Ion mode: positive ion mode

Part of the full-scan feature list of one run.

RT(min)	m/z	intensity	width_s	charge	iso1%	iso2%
15.70	664.627	4.2e1	16	-	-	-
15.70	678.628	3.7e1	11	-	-	-
15.70	494.436	3.0e1	9	-	-	-
15.70	101.514	2.6e1	6	-	-	-
15.70	454.414	1.7e1	5	-	-	-
15.70	486.471	1.5e1	7	-	-	-
15.70	667.631	1.5e1	4	-	-	-
15.71	650.606	6.5e1	11	-	-	-
15.71	560.483	5.2e1	21	1	51	-
15.71	938.498	4.2e1	5	1	53	-
15.71	541.517	3.6e1	11	-	-	-
15.71	145.958	3.0e1	4	-	-	-
15.71	617.383	2.8e1	8	-	-	-
15.71	549.483	2.7e1	6	-	-	-
15.71	498.458	2.6e1	3	-	-	-
15.71	138.982	1.9e1	13	-	-	-
15.71	712.611	1.7e1	5	-	-	-
15.72	606.554	7.9e1	25	1	45	-
15.72	186.978	5.2e1	5	-	-	-
15.72	642.543	3.2e1	8	-	-	-
15.72	523.474	3.1e1	5	-	-	-
15.72	532.451	3.0e1	3	-	-	-
15.72	537.477	2.4e1	6	-	-	-
15.72	715.146	2.0e1	4	-	-	-
15.73	538.493	6.6e1	2	-	-	-
15.73	622.576	6.1e1	3	-	-	-
15.73	365.253	6.1e1	6	-	-	-
15.73	632.574	5.5e1	2	-	-	-
15.73	526.490	5.1e1	5	-	-	-
15.73	674.613	3.4e1	4	-	-	-
15.73	661.607	2.1e1	4	-	-	-
15.73	113.969	1.8e1	7	-	-	-
15.74	524.483	6.7e1	5	-	-	-
15.74	646.576	5.8e1	4	-	-	-
15.74	660.589	4.2e1	6	-	-	-
15.74	603.519	3.2e1	5	-	-	-
15.74	284.899	1.9e1	3	-	-	-
15.74	492.426	1.8e1	8	-	-	-
15.75	634.584	6.9e1	25	-	-	-
15.75	588.500	6.0e1	6	-	-	-
15.75	610.578	5.4e1	12	-	-	-
15.75	565.513	4.5e1	25	-	-	-
15.75	619.551	3.6e1	8	-	-	-
15.75	497.450	1.4e1	5	-	-	-
15.75	649.600	3.8e1	4	-	-	-
15.75	573.362	3.2e1	9	-	-	-
15.75	505.217	3.0e1	4	-	-	-
15.75	568.392	1.9e1	7	-	-	-
15.76	546.465	3.8e1	13	-	-	-
15.76	558.464	3.6e1	10	-	-	-
15.76	589.514	3.1e1	6	-	-	-
15.77	596.564	6.3e1	6	-	-	-
15.77	605.527	4.1e1	5	-	-	-
15.77	547.465	3.4e1	6	-	-	-
15.77	635.581	3.1e1	7	-	-	-
15.77	927.168	2.1e1	6	-	-	-
15.78	975.486	7.8e1	5	1	61	-
15.78	522.462	5.1e1	24	-	-	-
15.78	813.456	4.9e1	5	-	-	-
15.78	406.306	3.9e1	7	-	-	-
15.78	628.536	3.4e1	5	-	-	-
15.78	383.254	2.4e1	4	-	-	-
15.78	684.597	2.4e1	3	-	-	-
15.78	509.446	2.2e1	5	-	-	-
15.78	518.439	2.1e1	5	-	-	-
15.79	608.572	6.6e1	7	-	-	-
15.79	648.591	6.1e1	11	-	-	-
15.79	602.525	5.9e1	19	-	-	-
15.79	354.180	5.9e1	5	-	-	-
15.79	591.525	4.5e1	15	-	-	-
15.79	619.546	3.8e1	8	-	-	-
15.79	186.982	3.6e1	11	-	-	-
15.79	145.953	2.9e1	6	-	-	-
15.79	587.497	2.5e1	4	-	-	-
15.79	544.458	2.4e1	7	-	-	-
15.79	464.384	1.4e1	4	-	-	-
15.80	582.548	5.4e1	3	-	-	-
15.80	600.502	5.3e1	6	-	-	-
15.80	666.647	3.6e1	7	-	-	-
15.80	399.187	2.9e1	5	-	-	-
15.80	767.403	2.0e1	3	-	-	-
15.80	671.586	1.6e1	6	-	-	-
15.80	565.507	4.4e1	6	-	-	-
15.80	617.543	3.5e1	9	-	-	-
15.80	563.495	3.5e1	6	-	-	-
15.80	690.646	3.2e1	6	-	-	-
15.80	537.481	3.1e1	4	-	-	-
15.80	524.379	2.5e1	7	-	-	-
15.81	548.481	5.5e1	16	-	-	-
15.81	662.608	5.3e1	11	-	-	-
15.81	577.514	5.1e1	12	-	-	-
15.81	649.610	3.4e1	6	-	-	-
15.81	523.462	2.6e1	7	-	-	-
15.81	544.445	1.8e1	4	-	-	-
15.82	596.570	6.0e1	6	-	-	-
15.82	567.523	4.3e1	6	-	-	-
15.82	615.528	3.2e1	8	-	-	-
15.82	680.660	2.9e1	5	-	-	-
15.82	702.637	2.9e1	9	-	-	-
15.82	427.287	2.6e1	4	-	-	-
